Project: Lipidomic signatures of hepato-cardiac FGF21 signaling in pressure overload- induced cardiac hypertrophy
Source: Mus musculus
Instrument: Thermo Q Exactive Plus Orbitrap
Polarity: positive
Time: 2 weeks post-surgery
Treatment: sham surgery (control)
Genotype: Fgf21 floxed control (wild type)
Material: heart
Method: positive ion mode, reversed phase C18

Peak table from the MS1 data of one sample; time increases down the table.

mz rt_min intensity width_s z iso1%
903.6763 9.40 1.3e5 4 - -
870.5962 9.40 1.1e5 4 - -
337.2729 9.40 9.3e4 12 - -
608.5246 9.41 4.4e5 8 1 39
728.5611 9.41 3.9e5 10 1 47
728.6041 9.41 1.8e5 9 1 52
404.2633 9.41 7.6e4 9 - -
876.6579 9.43 1.3e5 5 - -
290.2683 9.43 9.0e4 14 - -
582.5925 9.43 8.0e4 11 - -
764.5231 9.44 1.9e5 15 - -
632.5248 9.44 1.1e5 6 - -
199.6150 9.44 7.9e4 10 - -
806.0742 9.46 1.4e5 11 - -
200.5891 9.46 7.9e4 3 - -
808.6200 9.47 3.5e5 14 1 46
816.5737 9.47 2.1e5 21 - -
765.5265 9.47 1.5e5 7 - -
743.5406 9.47 1.4e5 15 - -
786.8868 9.47 1.2e5 6 - -
185.9831 9.47 8.6e4 59 - -
780.5554 9.48 8.6e5 15 1 40
840.5866 9.48 2.7e5 14 1 61
787.3206 9.48 2.5e5 10 - -
786.8352 9.48 2.5e5 12 - -
1207.8552 9.48 1.7e5 15 2 105
798.0901 9.48 1.6e5 6 - -
831.6410 9.48 1.5e5 18 - -
866.5891 9.48 1.3e5 9 - -
771.5767 9.48 1.2e5 5 - -
198.1485 9.48 7.7e4 11 - -
748.5855 9.50 2.0e6 16 1 51
196.7738 9.50 6.8e5 9 - -
196.7712 9.50 2.8e5 11 - -
856.6838 9.50 1.6e5 9 - -
815.5581 9.50 1.6e5 16 - -
743.5782 9.50 1.4e5 17 - -
175.1227 9.50 1.3e5 57 - -
412.7767 9.50 1.1e5 11 - -
1190.8860 9.50 1.0e5 11 2 126
